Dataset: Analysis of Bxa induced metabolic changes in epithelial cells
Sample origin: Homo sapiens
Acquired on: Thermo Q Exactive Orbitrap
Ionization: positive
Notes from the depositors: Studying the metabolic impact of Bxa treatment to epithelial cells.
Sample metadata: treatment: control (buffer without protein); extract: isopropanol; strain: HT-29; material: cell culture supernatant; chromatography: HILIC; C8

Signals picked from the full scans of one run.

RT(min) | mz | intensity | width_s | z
9.65 | 170.081 | 1.7e5 | 1 | -
9.65 | 246.156 | 5.0e4 | 4 | 1
9.65 | 291.185 | 4.2e4 | 6 | 1
9.65 | 175.123 | 2.9e4 | 4 | -
9.66 | 388.178 | 5.3e4 | 8 | 2
9.66 | 156.081 | 2.6e4 | 7 | -
9.66 | 175.124 | 2.5e4 | 6 | -
9.68 | 196.170 | 2.1e5 | 6 | -
9.68 | 170.092 | 2.6e4 | 12 | -
9.69 | 191.139 | 7.5e4 | 4 | -
9.69 | 253.047 | 3.9e4 | 14 | -
9.71 | 143.997 | 9.8e4 | 13 | -
9.71 | 157.080 | 1.4e5 | 2 | -
9.73 | 132.102 | 1.6e5 | 12 | -
9.73 | 74.096 | 7.8e4 | 6 | -
9.73 | 232.140 | 4.5e4 | 4 | 1
9.73 | 188.139 | 2.5e4 | 4 | -
9.73 | 147.076 | 2.4e4 | 44 | -
9.73 | 152.071 | 2.3e4 | 9 | -
9.74 | 144.048 | 6.9e4 | 1 | -
9.74 | 255.944 | 2.1e4 | 11 | -
9.75 | 292.198 | 3.6e4 | 5 | -
9.75 | 325.161 | 3.4e4 | 4 | 1
9.75 | 296.046 | 2.3e4 | 6 | -
9.76 | 148.043 | 2.8e4 | 4 | -
9.77 | 266.109 | 1.2e5 | 6 | -
9.77 | 370.167 | 3.4e4 | 5 | 2
9.79 | 81.045 | 3.8e4 | 2 | -
9.80 | 178.086 | 6.3e4 | 7 | -
9.81 | 130.086 | 2.1e5 | 2 | -
9.81 | 266.459 | 2.6e4 | 5 | -
9.81 | 263.775 | 2.4e4 | 5 | -
9.81 | 123.068 | 4.8e4 | 5 | -
9.82 | 163.098 | 5.4e4 | 4 | 1
9.82 | 140.082 | 1.9e4 | 4 | -
9.82 | 264.848 | 2.6e4 | 4 | -
9.82 | 565.193 | 2.5e4 | 3 | 1
9.83 | 81.045 | 6.4e4 | 4 | -
9.83 | 382.191 | 3.3e4 | 5 | 1
9.83 | 265.376 | 2.9e4 | 4 | -
9.83 | 173.452 | 2.4e4 | 3 | -
9.83 | 268.104 | 2.2e4 | 5 | -
9.85 | 173.454 | 1.9e4 | 4 | -
9.86 | 170.118 | 1.1e5 | 5 | 1
9.86 | 132.102 | 1.3e5 | 4 | -
9.89 | 266.110 | 1.6e5 | 3 | -
9.90 | 130.086 | 1.6e5 | 2 | -
9.90 | 388.177 | 4.6e4 | 15 | -
9.91 | 365.659 | 1.9e4 | 13 | -
9.92 | 241.155 | 1.3e5 | 27 | -
9.94 | 204.154 | 2.0e5 | 5 | 1
9.94 | 188.176 | 1.2e5 | 2 | -
9.94 | 204.147 | 3.3e4 | 5 | 1
9.95 | 176.122 | 2.7e4 | 13 | -
9.95 | 249.096 | 5.1e4 | 5 | 1
9.96 | 152.071 | 2.7e4 | 30 | -
9.98 | 188.176 | 1.4e5 | 3 | -
10.00 | 84.960 | 9.5e4 | 23 | -
10.02 | 130.086 | 1.1e5 | 2 | -
10.02 | 188.176 | 1.9e5 | 3 | 1
10.02 | 143.997 | 8.8e4 | 12 | 1
10.02 | 74.096 | 8.4e4 | 15 | -
10.02 | 171.085 | 2.1e4 | 30 | -
10.03 | 132.102 | 1.6e5 | 12 | -
10.03 | 170.092 | 1.5e5 | 2 | -
10.03 | 171.149 | 6.3e4 | 195 | -
10.04 | 147.113 | 1.5e5 | 2 | -
10.04 | 203.081 | 1.2e5 | 29 | -
10.06 | 130.086 | 8.8e4 | 6 | -
10.06 | 178.086 | 3.9e4 | 5 | -
10.07 | 116.071 | 3.6e4 | 365 | -
10.08 | 162.076 | 6.4e4 | 32 | -
10.10 | 438.379 | 2.4e4 | 30 | -
10.11 | 203.081 | 1.2e5 | 4 | -
10.11 | 74.096 | 8.1e4 | 1 | 1
10.15 | 130.086 | 7.6e4 | 6 | -
10.15 | 228.196 | 4.7e4 | 362 | -
10.15 | 482.405 | 2.5e4 | 277 | -
10.15 | 526.432 | 2.1e4 | 33 | -
10.15 | 175.119 | 2.0e5 | 2 | -
10.15 | 166.086 | 3.9e4 | 379 | -
10.16 | 184.986 | 2.1e4 | 44 | -
10.17 | 74.096 | 8.6e4 | 5 | -
10.17 | 152.947 | 2.8e4 | 30 | -
10.17 | 262.180 | 2.7e4 | 126 | -
10.18 | 282.905 | 2.7e4 | 28 | -
10.19 | 203.081 | 1.2e5 | 3 | -
10.19 | 316.321 | 9.3e4 | 325 | -
10.19 | 124.087 | 3.5e4 | 20 | -
10.19 | 330.300 | 2.3e4 | 32 | -
10.20 | 143.997 | 8.0e4 | 2 | -
10.22 | 132.102 | 1.7e5 | 13 | -
10.22 | 289.293 | 4.9e4 | 203 | -
10.22 | 162.076 | 6.6e4 | 9 | -
10.22 | 353.117 | 2.3e4 | 31 | -
10.23 | 288.922 | 4.3e4 | 26 | -
10.23 | 158.027 | 1.3e5 | 44 | -
10.23 | 391.188 | 2.3e4 | 5 | 2
10.24 | 215.139 | 2.1e4 | 4 | -
10.25 | 84.960 | 9.1e4 | 9 | -
